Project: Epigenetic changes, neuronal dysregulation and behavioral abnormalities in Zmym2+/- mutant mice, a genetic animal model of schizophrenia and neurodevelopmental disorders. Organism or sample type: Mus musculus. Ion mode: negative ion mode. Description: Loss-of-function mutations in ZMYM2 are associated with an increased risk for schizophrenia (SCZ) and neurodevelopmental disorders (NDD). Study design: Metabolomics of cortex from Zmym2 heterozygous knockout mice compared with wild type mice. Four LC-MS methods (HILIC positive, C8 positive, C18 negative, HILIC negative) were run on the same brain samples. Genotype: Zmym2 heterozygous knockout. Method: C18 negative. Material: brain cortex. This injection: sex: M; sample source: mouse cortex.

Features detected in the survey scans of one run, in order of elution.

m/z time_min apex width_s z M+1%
371.243 11.24 5.8e5 3 1 21
327.217 11.24 3.1e5 7 - -
291.160 11.24 1.6e6 3 1 17
112.986 11.24 1.1e6 9 - -
122.976 11.24 8.9e5 1 - -
450.262 11.26 3.4e5 3 1 21
277.144 11.28 5.5e5 3 1 17
122.976 11.28 8.6e5 4 - -
118.927 11.28 5.3e5 9 - -
89.024 11.30 9.7e5 4 - -
609.320 11.30 4.1e5 3 1 24
480.308 11.31 1.0e6 3 1 25
592.291 11.31 9.2e5 3 1 30
140.986 11.31 3.5e5 7 - -
557.319 11.31 2.8e6 3 1 26
584.319 11.31 4.5e5 3 1 29
625.307 11.31 3.4e5 3 1 30
608.317 11.32 1.4e6 3 - -
530.301 11.32 1.1e6 3 1 24
554.345 11.32 9.5e5 3 1 30
612.260 11.32 1.3e6 3 1 36
271.227 11.34 1.2e6 4 1 16
122.976 11.35 8.5e5 2 1 4
121.999 11.35 5.5e5 4 - -
313.181 11.36 5.7e5 3 1 20
89.024 11.39 9.3e5 4 - -
271.992 11.39 1.9e6 4 1 11
121.999 11.40 6.0e5 3 - -
118.927 11.40 5.4e5 2 - -
89.024 11.40 9.6e5 1 - -
526.293 11.41 8.2e5 3 1 30
118.918 11.41 1.9e6 2 - -
112.986 11.41 1.1e6 9 - -
121.999 11.41 5.8e5 6 - -
140.986 11.41 3.2e5 4 - -
122.976 11.42 8.6e5 1 - -
229.005 11.43 8.3e5 4 1 10
227.007 11.43 8.2e5 4 - -
460.283 11.44 3.3e5 4 1 31
122.976 11.45 8.5e5 4 - -
129.976 11.46 5.3e5 16 - -
118.918 11.48 1.8e6 6 - -
112.986 11.48 9.9e5 5 - -
117.929 11.49 2.7e6 30 - -
122.976 11.49 8.8e5 2 - -
140.986 11.49 3.7e5 2 - -
89.024 11.50 9.7e5 2 - -
118.927 11.50 5.2e5 5 - -
122.976 11.51 7.5e5 1 - -
89.024 11.52 9.3e5 2 - -
520.264 11.52 1.9e6 3 1 25
118.918 11.52 1.7e6 2 - -
552.202 11.52 1.4e6 3 1 28
114.934 11.52 1.3e6 51 - -
122.976 11.52 8.5e5 2 - -
537.255 11.52 7.0e5 3 1 27
299.222 11.52 4.9e5 3 1 19
550.244 11.52 4.6e5 3 1 25
152.986 11.56 3.1e5 90 - -
680.247 11.57 3.4e5 5 1 44
502.293 11.57 7.4e5 3 1 27
140.986 11.57 3.6e5 7 - -
386.112 11.57 3.1e5 3 - -
592.291 11.58 2.9e6 4 1 29
586.335 11.58 4.5e5 4 1 37
255.232 11.58 3.3e5 7 - -
598.288 11.58 3.1e5 5 - -
584.319 11.58 1.2e6 4 1 30
118.927 11.58 4.4e5 3 - -
625.307 11.59 8.6e5 4 - -
676.305 11.59 6.9e5 5 1 29
622.332 11.59 5.5e5 4 1 34
584.355 11.59 3.1e5 4 - -
239.067 11.60 1.7e6 4 1 13
122.976 11.60 1.0e6 5 - -
106.041 11.61 4.6e5 1 - -
269.212 11.61 8.1e5 3 1 17
122.976 11.61 1.0e6 1 - -
121.999 11.61 7.3e5 8 - -
89.024 11.62 9.6e5 6 - -
118.927 11.62 5.4e5 2 - -
590.345 11.63 7.3e5 3 1 34
118.918 11.64 1.5e6 6 - -
578.326 11.64 3.1e5 3 1 38
271.227 11.64 4.2e5 4 1 17
122.976 11.65 8.5e5 3 - -
121.999 11.65 6.2e5 1 - -
89.024 11.66 9.4e5 3 1 3
118.918 11.67 1.7e6 3 - -
121.999 11.70 6.1e5 5 - -
118.927 11.70 5.5e5 2 - -
295.227 11.71 8.2e5 3 1 18
583.335 11.73 8.6e5 4 1 31
634.332 11.73 4.9e5 3 1 35
638.275 11.73 4.8e5 3 1 40
580.361 11.73 4.3e5 3 1 31
556.317 11.73 3.9e5 3 - -
618.307 11.73 3.2e5 3 1 28
112.986 11.74 9.2e5 9 - -
140.986 11.74 3.1e5 3 - -
